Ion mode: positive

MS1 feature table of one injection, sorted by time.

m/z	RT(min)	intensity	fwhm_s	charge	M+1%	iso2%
466.428	15.29	4.2e1	6	-	-	-
157.083	15.29	3.9e1	29	-	-	-
138.979	15.29	3.6e1	11	-	-	-
676.671	15.29	3.6e1	4	-	-	-
607.589	15.29	3.5e1	3	-	-	-
453.784	15.29	2.9e1	4	-	-	-
597.600	15.29	2.9e1	13	-	-	-
704.684	15.29	2.2e1	4	-	-	-
143.070	15.29	2.2e1	5	-	-	-
539.188	15.29	2.0e1	5	-	-	-
137.966	15.29	2.0e1	11	-	-	-
724.670	15.29	1.7e1	4	-	-	-
458.477	15.29	1.4e1	4	-	-	-
568.573	15.30	6.0e1	22	-	-	-
609.612	15.30	4.2e1	7	-	-	-
614.558	15.30	4.1e1	2	-	-	-
617.580	15.30	2.7e1	13	-	-	-
665.675	15.30	2.3e1	4	-	-	-
702.675	15.30	2.1e1	6	-	-	-
140.957	15.30	1.7e1	5	-	-	-
464.428	15.30	1.3e1	3	-	-	-
602.558	15.31	5.3e1	2	-	-	-
484.482	15.31	4.9e1	17	-	-	-
616.565	15.31	4.6e1	8	-	-	-
630.589	15.31	4.4e1	5	1	57	-
555.552	15.31	3.1e1	6	-	-	-
513.518	15.31	3.0e1	6	-	-	-
635.616	15.31	2.9e1	5	-	-	-
700.653	15.31	2.4e1	7	-	-	-
626.644	15.31	2.4e1	6	-	-	-
585.517	15.31	1.9e1	5	-	-	-
355.271	15.31	1.8e1	4	-	-	-
539.531	15.31	4.2e1	5	-	-	-
549.511	15.31	4.0e1	5	-	-	-
603.559	15.31	3.8e1	5	-	-	-
584.588	15.31	3.5e1	3	-	-	-
495.468	15.31	3.3e1	8	-	-	-
561.516	15.31	3.3e1	7	-	-	-
541.541	15.31	3.2e1	7	-	-	-
559.132	15.31	2.8e1	4	-	-	-
716.685	15.31	1.7e1	5	-	-	-
185.991	15.31	1.4e1	3	-	-	-
559.369	15.31	1.3e1	4	-	-	-
636.641	15.32	6.9e1	6	-	-	-
588.546	15.32	6.8e1	10	-	-	-
620.609	15.32	5.8e1	5	-	-	-
650.659	15.32	5.7e1	5	-	-	-
672.642	15.32	3.5e1	14	1	47	-
628.570	15.32	3.3e1	4	-	-	-
493.451	15.32	1.6e1	7	-	-	-
440.421	15.32	1.4e1	6	-	-	-
101.968	15.32	1.2e1	3	-	-	-
572.506	15.33	5.2e1	7	-	-	-
662.649	15.33	4.7e1	8	-	-	-
676.661	15.33	4.6e1	5	-	-	-
506.464	15.33	4.5e1	15	-	-	-
245.885	15.33	3.2e1	3	-	-	-
486.495	15.33	2.2e1	4	-	-	-
648.632	15.34	5.4e1	6	1	64	-
509.480	15.34	3.3e1	6	-	-	-
499.501	15.34	2.7e1	6	-	-	-
710.644	15.34	2.2e1	4	-	-	-
508.482	15.35	6.1e1	4	-	-	-
605.571	15.35	4.2e1	8	-	-	-
678.683	15.35	4.1e1	3	-	-	-
623.620	15.35	3.7e1	4	-	-	-
594.583	15.36	6.9e1	3	-	-	-
646.633	15.36	5.6e1	4	-	-	-
651.650	15.36	3.1e1	8	-	-	-
641.591	15.36	1.5e1	5	-	-	-
479.422	15.36	1.1e1	4	-	-	-
508.488	15.36	6.3e1	6	-	-	-
507.263	15.36	6.3e1	16	-	-	-
572.515	15.36	4.8e1	6	-	-	-
600.530	15.36	3.9e1	8	-	-	-
611.619	15.36	3.2e1	3	-	-	-
686.650	15.36	3.0e1	4	-	-	-
645.618	15.36	2.7e1	6	-	-	-
618.593	15.37	7.0e1	9	-	-	-
537.515	15.37	4.6e1	16	-	-	-
647.619	15.37	3.2e1	4	-	-	-
656.610	15.37	2.8e1	6	-	-	-
466.441	15.37	2.5e1	10	-	-	-
587.525	15.37	2.5e1	12	-	-	-
597.618	15.37	2.5e1	7	-	-	-
143.071	15.37	2.4e1	3	-	-	-
584.506	15.37	2.1e1	3	-	-	-
485.497	15.37	1.7e1	4	-	-	-
502.421	15.37	1.3e1	4	-	-	-
427.295	15.38	5.0e1	7	-	-	-
644.601	15.38	4.4e1	5	-	-	-
468.451	15.38	3.5e1	8	-	-	-
519.459	15.38	2.2e1	4	-	-	-
490.432	15.38	1.7e1	5	-	-	-
559.376	15.38	1.7e1	4	-	-	-
551.528	15.39	5.0e1	11	-	-	-
498.500	15.39	4.4e1	5	-	-	-
549.517	15.39	4.4e1	10	-	-	-
593.567	15.39	4.2e1	7	-	-	-
165.988	15.39	3.8e1	8	-	-	-
528.541	15.39	3.4e1	13	-	-	-
413.274	15.39	3.0e1	6	-	-	-
146.979	15.39	3.0e1	5	-	-	-
716.687	15.39	2.4e1	4	-	-	-
516.455	15.39	2.1e1	5	-	-	-
100.958	15.39	1.8e1	11	-	-	-
706.719	15.39	1.5e1	4	-	-	-
553.548	15.40	4.4e1	17	-	-	-
674.657	15.40	4.2e1	6	1	62	-
284.909	15.40	1.9e1	6	-	-	-
699.638	15.40	1.4e1	6	-	-	-
185.987	15.40	1.1e1	5	-	-	-
188.969	15.40	1.1e1	5	-	-	-
568.568	15.41	6.7e1	6	-	-	-
624.629	15.41	5.3e1	15	-	-	-
506.464	15.41	4.8e1	8	-	-	-
579.568	15.41	4.1e1	5	-	-	-
535.497	15.41	3.8e1	6	-	-	-
633.611	15.41	3.6e1	9	-	-	-
570.580	15.41	3.0e1	5	-	-	-
726.656	15.41	1.6e1	3	-	-	-
724.683	15.41	1.4e1	6	-	-	-
634.619	15.42	6.7e1	17	-	-	-
512.507	15.42	6.1e1	17	-	-	-
514.519	15.42	3.6e1	8	-	-	-
645.598	15.42	3.4e1	7	-	-	-
623.633	15.42	3.1e1	13	-	-	-
497.490	15.42	2.7e1	4	-	-	-
701.654	15.42	2.0e1	4	-	-	-
557.461	15.42	1.5e1	6	-	-	-
748.728	15.42	1.2e1	4	-	-	-
602.559	15.42	6.8e1	3	-	-	-
662.646	15.42	5.7e1	6	-	-	-
589.547	15.42	4.5e1	15	-	-	-
663.639	15.42	2.5e1	5	-	-	-
740.704	15.42	1.6e1	6	-	-	-
614.561	15.43	4.9e1	5	-	-	-
527.226	15.43	2.9e1	6	-	-	-
245.878	15.43	2.5e1	7	-	-	-
712.664	15.43	2.0e1	6	-	-	-
158.965	15.43	1.9e1	5	-	-	-
443.321	15.43	1.5e1	6	-	-	-
543.577	15.43	1.3e1	4	-	-	-
186.979	15.44	5.8e1	21	-	-	-
494.465	15.44	5.2e1	17	-	-	-
617.583	15.44	2.9e1	5	-	-	-
113.517	15.44	1.7e1	5	-	-	-
162.904	15.44	1.5e1	9	-	-	-
541.189	15.44	1.3e1	4	-	-	-
646.618	15.45	6.1e1	7	-	-	-
636.642	15.45	5.9e1	5	-	-	-
575.529	15.45	3.1e1	5	-	-	-
730.714	15.45	2.2e1	4	-	-	-
143.065	15.45	1.6e1	4	-	-	-
313.899	15.45	1.4e1	5	-	-	-
523.508	15.46	4.8e1	4	-	-	-
542.555	15.46	3.6e1	7	-	-	-
672.631	15.46	3.5e1	2	-	-	-
704.691	15.46	3.0e1	7	-	-	-
687.664	15.46	2.9e1	12	-	-	-
643.580	15.46	2.4e1	4	-	-	-
529.237	15.46	1.6e1	4	-	-	-
102.086	15.46	1.4e1	7	-	-	-
167.989	15.46	1.1e1	2	-	-	-
140.992	15.47	6.8e1	8	-	-	-
638.635	15.47	5.3e1	2	-	-	-
621.608	15.47	4.2e1	4	-	-	-
146.978	15.47	3.6e1	7	-	-	-
690.679	15.47	3.5e1	6	-	-	-
641.571	15.47	2.0e1	6	-	-	-
699.659	15.47	1.7e1	4	-	-	-
610.616	15.47	6.8e1	17	-	-	-
593.575	15.47	4.6e1	6	-	-	-
535.506	15.47	3.7e1	5	-	-	-
651.660	15.47	3.2e1	3	-	-	-
101.965	15.47	1.9e1	9	-	-	-
519.460	15.47	1.8e1	5	-	-	-
306.900	15.47	1.3e1	5	-	-	-
482.459	15.48	5.5e1	7	-	-	-
383.273	15.48	4.6e1	10	-	-	-
649.642	15.48	3.5e1	5	-	-	-
470.470	15.48	2.9e1	4	-	-	-
453.789	15.48	2.3e1	4	-	-	-
539.538	15.49	5.5e1	5	-	-	-
523.502	15.49	4.3e1	9	-	-	-
625.640	15.49	2.7e1	4	-	-	-
720.737	15.49	1.9e1	6	-	-	-
457.335	15.49	1.8e1	7	-	-	-
572.517	15.50	4.1e1	5	-	-	-
665.661	15.50	3.6e1	12	-	-	-
514.530	15.50	3.2e1	7	1	31	-
728.696	15.50	2.2e1	2	-	-	-
354.926	15.50	1.1e1	4	-	-	-
596.605	15.51	7.2e1	13	-	-	-
563.533	15.51	4.7e1	5	-	-	-
586.531	15.51	4.4e1	5	-	-	-
547.505	15.51	3.6e1	8	-	-	-
468.458	15.51	3.4e1	6	-	-	-
583.582	15.51	3.0e1	4	-	-	-
732.717	15.51	1.8e1	6	-	-	-
456.450	15.51	1.8e1	4	-	-	-
452.402	15.51	1.6e1	4	-	-	-
719.721	15.51	1.5e1	3	-	-	-
311.256	15.51	1.3e1	4	-	-	-
560.510	15.52	7.3e1	5	-	-	-
616.581	15.52	5.8e1	4	-	-	-
714.690	15.52	2.2e1	3	-	-	-
671.629	15.52	2.1e1	6	-	-	-
186.149	15.52	1.1e1	11	-	-	-
505.259	15.53	7.2e1	4	-	-	-
658.614	15.53	5.4e1	3	-	-	-
145.955	15.53	5.1e1	15	-	-	-
525.516	15.53	4.3e1	22	-	-	-
623.621	15.53	4.2e1	4	-	-	-
468.449	15.53	3.2e1	5	-	-	-
734.731	15.53	2.8e1	4	-	-	-
458.480	15.53	1.7e1	3	-	-	-
508.267	15.53	1.6e1	5	-	-	-
602.553	15.53	7.0e1	4	-	-	-
644.601	15.53	5.3e1	6	1	63	-
609.616	15.53	5.2e1	6	-	-	-
674.649	15.53	5.0e1	15	-	-	-
577.536	15.53	5.0e1	6	-	-	-
551.524	15.53	4.7e1	6	-	-	-
628.579	15.53	4.7e1	3	-	-	-
535.495	15.53	4.3e1	5	-	-	-
544.490	15.53	4.2e1	5	-	-	-
492.452	15.53	3.9e1	30	-	-	-
698.650	15.53	2.4e1	8	-	-	-
634.614	15.54	7.3e1	8	-	-	-
508.488	15.54	7.2e1	5	-	-	-
482.471	15.54	4.4e1	2	-	-	-
527.228	15.54	3.0e1	5	-	-	-
654.608	15.54	2.9e1	6	-	-	-
447.251	15.54	2.5e1	6	-	-	-
110.017	15.54	1.9e1	9	-	-	-
453.780	15.54	1.8e1	7	-	-	-
339.342	15.54	1.0e1	4	-	-	-
666.673	15.55	4.6e1	9	-	-	-
558.500	15.55	3.5e1	4	-	-	-
587.532	15.55	3.2e1	3	-	-	-
716.703	15.55	2.5e1	4	-	-	-
621.613	15.56	4.3e1	3	-	-	-
659.611	15.56	3.6e1	3	-	-	-
518.468	15.56	3.2e1	5	-	-	-
506.251	15.56	2.6e1	3	-	-	-
158.971	15.56	2.5e1	3	-	-	-
699.639	15.57	1.6e1	2	-	-	-
760.765	15.57	1.3e1	5	-	-	-
341.266	15.57	1.2e1	5	-	-	-
631.597	15.58	3.4e1	5	-	-	-
442.444	15.58	1.6e1	5	-	-	-
740.697	15.58	1.2e1	3	-	-	-
546.501	15.58	7.4e1	17	-	-	-
662.646	15.58	5.5e1	3	-	-	-
663.648	15.58	4.1e1	7	-	-	-
611.615	15.58	3.8e1	4	-	-	-
647.624	15.58	3.6e1	8	-	-	-
511.502	15.58	3.3e1	4	-	-	-
573.520	15.58	3.0e1	3	-	-	-
500.522	15.58	2.5e1	4	-	-	-
567.565	15.59	5.5e1	7	-	-	-
660.642	15.59	5.3e1	7	-	-	-
619.593	15.59	4.4e1	16	-	-	-
700.659	15.59	3.8e1	11	-	-	-
643.601	15.59	2.6e1	4	-	-	-
728.706	15.59	2.1e1	6	-	-	-
713.655	15.59	1.4e1	4	-	-	-
654.716	15.59	1.3e1	4	-	-	-
144.982	15.60	6.8e1	48	-	-	-
635.624	15.60	4.5e1	11	-	-	-
651.665	15.60	3.1e1	4	-	-	-
101.962	15.60	1.1e1	5	-	-	-
339.342	15.61	7.1e1	3	-	-	-
565.545	15.61	7.1e1	22	-	-	-
664.665	15.61	6.6e1	6	-	-	-
630.594	15.61	6.5e1	11	-	-	-
572.523	15.61	4.1e1	4	-	-	-
629.573	15.61	3.1e1	5	-	-	-
142.988	15.61	2.9e1	4	-	-	-
495.471	15.61	2.2e1	6	-	-	-
167.983	15.61	1.5e1	9	-	-	-
523.500	15.62	4.3e1	5	-	-	-
226.951	15.62	3.7e1	11	-	-	-
611.627	15.62	3.5e1	6	-	-	-
573.498	15.62	3.0e1	6	-	-	-
444.455	15.62	1.1e1	5	-	-	-
605.580	15.63	5.0e1	20	-	-	-
603.551	15.63	4.6e1	8	-	-	-
656.600	15.63	4.4e1	5	-	-	-
686.650	15.63	3.8e1	13	-	-	-
689.676	15.63	3.4e1	4	-	-	-
587.524	15.63	2.6e1	4	-	-	-
466.414	15.63	2.2e1	4	-	-	-
452.412	15.63	1.7e1	6	-	-	-
746.732	15.63	1.3e1	3	-	-	-
595.594	15.64	5.0e1	8	-	-	-
506.457	15.64	4.3e1	5	-	-	-
589.536	15.64	3.8e1	4	-	-	-
692.701	15.64	3.3e1	5	-	-	-
718.719	15.64	3.1e1	8	-	-	-
702.682	15.64	3.1e1	3	-	-	-
646.629	15.64	6.8e1	3	-	-	-
628.581	15.64	4.9e1	7	-	-	-
575.523	15.64	4.8e1	6	-	-	-
633.612	15.64	4.7e1	8	-	-	-
672.632	15.64	4.6e1	10	-	-	-
569.579	15.64	4.5e1	14	-	-	-
157.080	15.64	4.1e1	11	-	-	-
651.647	15.64	3.9e1	5	-	-	-
480.454	15.64	3.5e1	5	-	-	-
645.598	15.64	3.4e1	7	-	-	-
165.992	15.64	2.8e1	10	-	-	-
472.485	15.64	1.8e1	7	-	-	-
311.248	15.64	1.2e1	7	-	-	-
661.464	15.64	1.1e1	5	-	-	-
589.546	15.65	4.2e1	5	-	-	-
485.487	15.65	2.1e1	7	-	-	-
138.977	15.65	2.1e1	5	-	-	-
593.577	15.66	6.5e1	7	-	-	-
558.495	15.66	5.0e1	4	-	-	-
507.262	15.66	4.3e1	6	-	-	-
482.471	15.66	4.2e1	8	-	-	-
661.638	15.66	3.8e1	17	-	-	-
492.458	15.66	3.5e1	7	-	-	-
547.503	15.66	3.4e1	3	-	-	-
698.642	15.66	3.3e1	7	-	-	-
689.656	15.66	2.8e1	5	-	-	-
507.476	15.66	1.9e1	4	-	-	-
442.435	15.66	1.8e1	6	-	-	-
637.648	15.67	3.8e1	7	-	-	-
478.442	15.67	2.7e1	4	-	-	-
422.316	15.67	2.6e1	6	-	-	-
508.481	15.68	6.7e1	19	-	-	-
565.541	15.68	6.6e1	4	-	-	-
567.563	15.68	5.8e1	4	-	-	-
678.678	15.68	5.2e1	7	-	-	-
226.955	15.68	4.6e1	5	-	-	-
631.586	15.68	3.6e1	6	-	-	-
454.439	15.68	2.2e1	4	-	-	-
654.696	15.68	1.8e1	3	-	-	-
650.648	15.69	6.5e1	10	-	-	-
505.244	15.69	4.9e1	6	-	-	-
642.586	15.69	4.5e1	11	-	-	-
647.614	15.69	3.7e1	4	-	-	-
612.632	15.69	3.1e1	6	-	-	-
675.653	15.69	3.0e1	5	-	-	-
468.449	15.69	2.9e1	4	-	-	-
581.570	15.69	6.9e1	7	-	-	-
595.603	15.69	4.6e1	4	-	-	-
629.580	15.69	3.2e1	5	-	-	-
708.718	15.69	2.6e1	3	-	-	-
306.896	15.69	1.7e1	9	-	-	-
421.323	15.69	1.7e1	6	-	-	-
102.091	15.69	1.2e1	2	-	-	-
658.616	15.70	6.4e1	7	1	63	-
496.490	15.70	6.2e1	3	-	-	-
614.561	15.70	5.9e1	15	-	-	-
625.639	15.70	3.4e1	4	-	-	-
706.710	15.70	3.2e1	6	-	-	-
483.474	15.70	1.9e1	4	-	-	-
476.418	15.70	1.8e1	5	-	-	-
369.284	15.70	1.8e1	3	-	-	-
101.010	15.70	1.6e1	2	-	-	-
565.552	15.71	7.0e1	5	-	-	-
498.502	15.71	6.4e1	17	-	-	-
664.659	15.71	6.3e1	8	-	-	-
539.532	15.71	5.9e1	11	-	-	-
672.647	15.71	5.5e1	3	-	-	-
494.462	15.71	5.0e1	4	-	-	-
569.582	15.71	4.3e1	7	-	-	-
518.462	15.71	4.1e1	4	-	-	-
103.956	15.71	2.0e1	10	-	-	-
727.705	15.71	1.5e1	5	-	-	-
101.966	15.71	1.2e1	4	-	-	-
436.393	15.71	1.2e1	3	-	-	-
586.532	15.72	5.7e1	10	-	-	-
674.656	15.72	5.7e1	5	-	-	-
589.547	15.72	5.1e1	4	-	-	-
549.514	15.72	4.7e1	12	-	-	-
558.502	15.72	4.2e1	4	-	-	-
158.963	15.72	3.6e1	7	-	-	-
547.494	15.72	3.4e1	8	-	-	-
470.467	15.72	3.3e1	11	-	-	-
601.551	15.72	3.2e1	4	-	-	-
689.684	15.72	2.5e1	5	-	-	-
639.671	15.72	2.4e1	5	-	-	-
738.698	15.72	1.9e1	7	-	-	-
245.875	15.72	1.5e1	3	-	-	-
505.450	15.72	1.4e1	7	-	-	-
633.595	15.73	5.0e1	4	-	-	-
688.665	15.73	4.9e1	10	-	-	-
666.686	15.73	4.6e1	4	-	-	-
677.662	15.73	4.1e1	5	-	-	-
146.980	15.73	3.6e1	14	-	-	-
145.951	15.73	3.4e1	3	-	-	-
607.595	15.74	6.3e1	19	-	-	-
480.449	15.74	4.7e1	5	1	28	-
700.643	15.74	4.5e1	4	-	-	-
670.624	15.74	3.7e1	11	-	-	-
